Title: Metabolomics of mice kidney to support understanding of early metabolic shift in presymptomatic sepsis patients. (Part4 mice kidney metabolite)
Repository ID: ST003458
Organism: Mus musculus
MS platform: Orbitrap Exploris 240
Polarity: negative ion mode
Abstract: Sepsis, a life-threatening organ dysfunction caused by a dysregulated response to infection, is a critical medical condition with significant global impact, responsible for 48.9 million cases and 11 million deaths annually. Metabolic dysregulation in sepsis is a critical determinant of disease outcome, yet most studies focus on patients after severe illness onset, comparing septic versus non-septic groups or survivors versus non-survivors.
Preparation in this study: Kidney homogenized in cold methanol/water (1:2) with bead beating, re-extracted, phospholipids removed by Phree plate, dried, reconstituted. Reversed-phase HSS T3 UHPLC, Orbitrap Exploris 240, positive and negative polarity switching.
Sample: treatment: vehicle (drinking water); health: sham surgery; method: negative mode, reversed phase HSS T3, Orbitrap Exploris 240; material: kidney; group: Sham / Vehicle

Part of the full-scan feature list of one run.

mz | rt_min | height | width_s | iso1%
561.254 | 7.11 | 3.2e5 | 3 | 30
447.261 | 7.11 | 3.1e5 | 3 | 26
378.203 | 7.11 | 2.5e5 | 3 | -
376.224 | 7.11 | 2.4e5 | 6 | -
510.257 | 7.11 | 1.8e5 | 3 | 26
412.187 | 7.11 | 7.2e4 | 3 | -
227.093 | 7.12 | 4.2e5 | 3 | -
528.340 | 7.12 | 3.0e5 | 3 | -
564.317 | 7.12 | 2.2e5 | 3 | 26
588.307 | 7.12 | 2.0e5 | 2 | 31
642.334 | 7.12 | 1.8e5 | 3 | 31
578.279 | 7.12 | 1.7e5 | 3 | -
497.255 | 7.12 | 1.6e5 | 3 | -
530.320 | 7.12 | 1.4e5 | 4 | 31
711.441 | 7.12 | 1.3e5 | 2 | -
776.892 | 7.12 | 1.3e5 | 3 | 86
605.298 | 7.12 | 1.2e5 | 3 | -
929.511 | 7.12 | 9.1e4 | 3 | -
627.354 | 7.12 | 8.3e4 | 3 | -
702.347 | 7.12 | 7.8e4 | 3 | -
184.098 | 7.12 | 7.1e4 | 3 | -
408.195 | 7.12 | 6.3e4 | 3 | -
611.249 | 7.12 | 6.0e4 | 2 | -
587.323 | 7.12 | 5.9e4 | 5 | -
574.346 | 7.13 | 4.9e5 | 3 | -
178.051 | 7.13 | 2.1e5 | 3 | -
753.913 | 7.13 | 2.0e5 | 3 | 89
621.329 | 7.13 | 1.8e5 | 2 | -
656.295 | 7.13 | 1.6e5 | 3 | -
696.892 | 7.13 | 1.2e5 | 3 | -
436.158 | 7.13 | 1.1e5 | 3 | -
477.271 | 7.13 | 9.2e4 | 3 | -
200.129 | 7.13 | 8.4e4 | 3 | -
688.389 | 7.14 | 3.0e5 | 3 | 36
546.341 | 7.14 | 2.5e5 | 3 | 34
443.288 | 7.14 | 2.0e5 | 3 | 28
866.905 | 7.14 | 1.4e5 | 3 | 104
518.335 | 7.14 | 1.3e5 | 3 | -
724.366 | 7.14 | 1.2e5 | 3 | 57
637.255 | 7.14 | 1.2e5 | 3 | -
68.812 | 7.14 | 1.0e5 | 3 | -
473.298 | 7.14 | 7.2e4 | 5 | 26
727.377 | 7.14 | 6.3e4 | 3 | -
906.445 | 7.15 | 2.2e5 | 3 | 91
350.981 | 7.15 | 1.4e5 | 3 | -
955.517 | 7.15 | 1.4e5 | 3 | 92
814.462 | 7.15 | 1.2e5 | 3 | -
352.978 | 7.15 | 1.1e5 | 3 | -
390.240 | 7.16 | 5.2e5 | 3 | 21
498.330 | 7.16 | 4.0e5 | 3 | 26
875.467 | 7.16 | 3.5e5 | 5 | 65
591.314 | 7.16 | 1.6e5 | 3 | -
798.331 | 7.16 | 1.4e5 | 3 | 30
486.207 | 7.16 | 9.4e4 | 3 | -
558.351 | 7.17 | 5.0e5 | 3 | 26
512.345 | 7.17 | 4.3e5 | 3 | 30
548.323 | 7.17 | 3.5e5 | 3 | 23
626.338 | 7.17 | 3.4e5 | 3 | 29
575.341 | 7.17 | 2.0e5 | 3 | -
360.239 | 7.17 | 1.7e5 | 3 | -
571.329 | 7.17 | 1.1e5 | 3 | -
470.249 | 7.17 | 9.8e4 | 7 | -
963.480 | 7.17 | 8.0e4 | 3 | -
427.293 | 7.17 | 8.0e4 | 5 | -
520.277 | 7.17 | 7.6e4 | 2 | -
866.420 | 7.17 | 7.2e4 | 3 | -
343.140 | 7.17 | 6.6e4 | 3 | -
216.124 | 7.18 | 3.1e5 | 3 | -
734.376 | 7.18 | 2.4e5 | 3 | 78
757.379 | 7.18 | 1.5e5 | 3 | 103
490.217 | 7.18 | 1.2e5 | 3 | -
595.269 | 7.18 | 1.2e5 | 3 | -
195.103 | 7.18 | 1.2e5 | 3 | -
843.417 | 7.18 | 1.1e5 | 3 | -
719.373 | 7.18 | 1.1e5 | 3 | 35
605.298 | 7.18 | 1.1e5 | 3 | -
415.256 | 7.18 | 1.1e5 | 3 | -
151.113 | 7.18 | 9.2e4 | 3 | -
859.385 | 7.18 | 8.9e4 | 3 | 91
937.140 | 7.18 | 7.2e4 | 3 | -
861.447 | 7.18 | 7.0e4 | 3 | 99
673.285 | 7.18 | 6.3e4 | 3 | -
622.288 | 7.18 | 6.0e4 | 3 | -
330.203 | 7.18 | 6.0e4 | 3 | -
129.936 | 7.19 | 4.4e5 | 42 | -
789.344 | 7.19 | 3.3e5 | 3 | 44
711.328 | 7.19 | 2.9e5 | 3 | 44
738.347 | 7.19 | 2.4e5 | 3 | 49
342.239 | 7.19 | 1.9e5 | 3 | 18
732.340 | 7.19 | 1.8e5 | 3 | 31
388.245 | 7.19 | 1.6e5 | 3 | -
675.350 | 7.19 | 1.4e5 | 3 | 44
415.235 | 7.19 | 9.3e4 | 3 | -
221.082 | 7.19 | 9.1e4 | 3 | -
141.092 | 7.19 | 8.1e4 | 3 | -
752.430 | 7.19 | 6.6e4 | 3 | -
967.818 | 7.21 | 2.1e5 | 3 | 129
822.473 | 7.21 | 2.0e5 | 3 | 46
378.159 | 7.21 | 6.7e4 | 3 | -
335.111 | 7.22 | 1.0e5 | 3 | -
